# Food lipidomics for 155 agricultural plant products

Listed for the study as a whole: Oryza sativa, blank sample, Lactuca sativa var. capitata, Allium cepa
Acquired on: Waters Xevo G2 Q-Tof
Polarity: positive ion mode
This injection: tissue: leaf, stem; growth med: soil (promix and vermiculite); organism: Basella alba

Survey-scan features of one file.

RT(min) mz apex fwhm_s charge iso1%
10.02 716.531 4.8e2 3 - -
10.02 1001.917 3.3e2 4 - -
10.02 717.519 3.2e2 2 - -
10.02 156.132 5.1e2 2 - -
10.02 986.922 4.5e2 2 - -
10.02 894.539 4.2e2 3 - -
10.02 710.473 3.2e2 5 - -
10.02 301.215 4.4e2 3 - -
10.02 199.163 3.8e2 2 - -
10.03 947.671 5.9e2 2 - -
10.03 391.280 1.7e3 2 - -
10.03 190.956 1.1e3 1 - -
10.03 409.379 7.2e2 2 - -
10.03 715.511 4.8e2 1 - -
10.03 895.562 3.7e2 3 - -
10.03 129.108 3.5e2 3 - -
10.03 158.154 3.2e2 3 - -
10.04 151.125 6.4e2 9 - -
10.04 999.932 6.2e2 2 - -
10.04 892.551 4.6e2 5 - -
10.04 167.034 3.3e2 4 - -
10.04 125.108 6.9e2 3 - -
10.04 171.150 6.1e2 2 - -
10.05 714.509 5.6e2 5 - -
10.05 142.122 5.5e2 3 - -
10.05 888.826 4.2e2 1 - -
10.05 873.558 3.4e2 3 - -
10.05 782.565 4.0e2 2 - -
10.05 207.161 3.8e2 1 - -
10.06 712.479 7.4e2 2 - -
10.06 894.556 5.8e2 2 - -
10.06 690.519 5.8e2 2 - -
10.06 786.602 4.0e2 3 - -
10.06 129.104 7.1e2 4 - -
10.06 921.867 3.3e2 2 - -
10.06 536.436 8.8e2 8 - -
10.07 872.574 1.6e3 2 1 18
10.07 450.353 5.1e2 3 - -
10.07 338.343 4.7e2 1 - -
10.07 893.578 3.5e2 2 - -
10.07 894.535 5.6e2 14 - -
10.07 689.492 4.6e2 2 - -
10.07 850.776 4.4e2 3 - -
10.08 409.386 4.9e2 1 - -
10.08 887.813 4.8e2 2 - -
10.08 795.776 3.2e2 1 - -
10.08 690.506 1.1e3 5 1 31
10.08 155.118 7.3e2 5 - -
10.08 959.868 7.1e2 2 - -
10.08 758.562 3.9e2 3 - -
10.09 190.957 7.1e2 6 - -
10.09 907.526 5.5e2 4 - -
10.09 920.860 3.5e2 4 - -
10.09 794.787 3.5e2 2 - -
10.10 871.569 1.6e3 14 - -
10.10 121.123 3.1e2 6 - -
10.10 986.901 5.1e2 4 - -
10.10 784.568 3.7e2 5 - -
10.10 1026.955 3.6e2 2 - -
10.11 959.877 7.6e2 2 - -
10.11 714.509 4.1e2 4 - -
10.11 207.164 4.0e2 1 - -
10.11 692.514 3.2e2 6 - -
10.11 147.932 1.0e3 17 - -
10.12 170.129 1.3e3 12 - -
10.12 125.110 5.0e2 5 - -
10.12 1025.910 5.0e2 1 - -
10.12 758.578 3.3e2 4 - -
10.12 985.881 1.2e3 2 - -
10.12 427.372 8.0e2 3 - -
10.12 158.150 5.6e2 1 - -
10.12 893.560 5.5e2 2 - -
10.12 139.125 5.2e2 5 - -
10.13 985.911 1.3e3 4 - -
10.13 125.107 5.3e2 6 - -
10.13 279.154 3.8e2 3 - -
10.13 688.492 8.5e2 6 - -
10.13 427.377 7.2e2 10 - -
10.13 716.519 5.4e2 7 - -
10.13 151.122 4.8e2 3 - -
10.13 714.464 4.6e2 3 - -
10.13 392.289 4.4e2 4 - -
10.14 171.143 4.5e2 3 - -
10.14 1012.917 4.2e2 4 - -
10.14 156.143 3.4e2 3 - -
10.14 691.515 3.1e2 2 - -
10.15 149.023 1.2e3 3 - -
10.15 1427.950 3.9e2 2 - -
10.15 920.866 3.3e2 2 - -
10.15 1026.933 1.1e3 3 1 44
10.15 716.530 5.0e2 3 - -
10.15 183.153 4.8e2 3 - -
10.16 958.862 6.3e2 3 - -
10.16 908.869 3.2e2 3 - -
10.16 197.158 3.1e2 2 - -
10.16 128.108 1.1e3 12 - -
10.16 190.960 5.6e2 4 - -
10.16 301.217 4.8e2 3 - -
10.16 188.957 9.6e2 15 - -
10.16 871.585 7.4e2 3 - -
10.16 690.498 5.6e2 2 - -
10.16 892.512 5.0e2 2 - -
10.17 946.879 3.9e2 4 - -
10.17 537.440 7.3e2 2 - -
10.17 786.617 3.3e2 1 - -
10.18 279.161 5.0e2 2 - -
10.18 713.471 3.5e2 2 - -
10.18 1025.928 6.8e2 2 1 71
10.18 392.287 5.0e2 3 - -
10.18 536.428 5.0e2 3 - -
10.19 125.110 5.7e2 3 - -
10.19 129.105 3.5e2 2 - -
10.19 419.307 3.4e2 1 - -
10.19 149.932 1.2e3 19 - -
10.19 170.132 9.4e2 3 - -
10.19 973.892 4.1e2 1 - -
10.19 689.493 4.0e2 5 - -
10.19 946.894 3.6e2 2 - -
10.20 158.155 4.6e2 2 - -
10.20 758.567 4.3e2 8 - -
10.20 537.430 3.9e2 2 - -
10.20 1025.914 3.4e2 2 - -
10.20 129.104 3.4e2 6 - -
10.20 251.184 3.2e2 5 - -
10.20 151.126 5.2e2 2 - -
10.21 183.149 8.2e2 9 - -
10.21 872.576 7.2e2 4 - -
10.21 782.571 4.0e2 3 - -
10.21 338.343 3.6e2 6 - -
10.21 139.125 3.1e2 3 - -
10.21 688.505 1.2e3 2 - -
10.21 1090.928 6.9e2 3 - -
10.21 712.481 3.7e2 6 - -
10.22 170.128 1.3e3 2 - -
10.22 171.150 6.7e2 6 - -
10.22 872.622 3.9e2 2 - -
10.22 693.457 3.3e2 2 - -
10.22 536.437 9.0e2 3 - -
10.22 1091.971 5.3e2 1 - -
10.22 427.383 4.6e2 3 - -
10.23 893.538 8.2e2 2 - -
10.23 139.120 4.7e2 3 - -
10.23 207.160 4.3e2 5 - -
10.23 409.386 3.9e2 3 - -
10.23 782.555 3.3e2 2 - -
10.23 712.494 5.0e2 2 - -
10.24 972.911 4.7e2 3 - -
10.24 171.144 4.3e2 5 - -
10.24 392.294 3.9e2 4 - -
10.24 1049.869 6.0e2 2 - -
10.24 167.034 4.8e2 3 - -
10.24 137.107 3.7e2 12 - -
10.24 693.437 3.1e2 5 - -
10.24 149.924 7.2e2 2 - -
10.24 1090.944 6.6e2 2 - -
10.24 207.157 5.3e2 1 - -
10.24 908.528 4.0e2 5 - -
10.24 887.830 3.8e2 3 - -
10.24 170.153 3.6e2 3 - -
10.24 139.128 3.4e2 3 - -
10.25 301.218 5.9e2 3 - -
10.25 450.357 5.5e2 4 - -
10.25 907.538 4.9e2 2 - -
10.25 142.125 4.7e2 7 - -
10.25 794.782 3.4e2 3 - -
10.25 251.187 5.1e2 4 - -
10.25 872.594 3.6e2 2 - -
10.26 149.021 8.4e2 3 - -
10.26 125.108 7.5e2 3 - -
10.26 963.897 3.2e2 2 - -
10.26 976.919 5.8e2 3 - -
10.26 909.865 3.6e2 8 - -
10.27 794.767 1.0e3 6 - -
10.27 689.496 5.1e2 4 - -
10.27 760.579 3.6e2 3 - -
10.27 170.130 1.4e3 2 - -
10.27 893.550 6.2e2 3 - -
10.27 973.915 3.5e2 2 - -
10.27 691.516 3.4e2 5 - -
10.27 714.507 1.0e3 2 1 19
10.27 908.860 6.5e2 5 - -
10.27 712.486 5.3e2 2 - -
10.28 688.482 6.7e2 3 - -
10.28 886.825 5.4e2 3 - -
10.28 151.126 4.1e2 5 - -
10.28 537.434 3.4e2 4 - -
10.28 718.528 3.3e2 2 - -
10.28 156.136 4.3e2 5 - -
10.28 153.128 3.5e2 1 - -
10.29 190.958 6.8e2 6 - -
10.29 199.170 5.4e2 6 - -
10.29 716.525 4.8e2 4 - -
10.29 139.121 4.0e2 4 - -
10.29 690.507 1.0e3 6 - -
10.29 975.908 4.7e2 5 - -
10.29 758.559 3.4e2 3 - -
10.30 976.915 9.5e2 2 - -
10.30 142.123 4.3e2 5 - -
10.30 1574.410 3.4e2 3 - -
10.30 170.128 1.0e3 2 - -
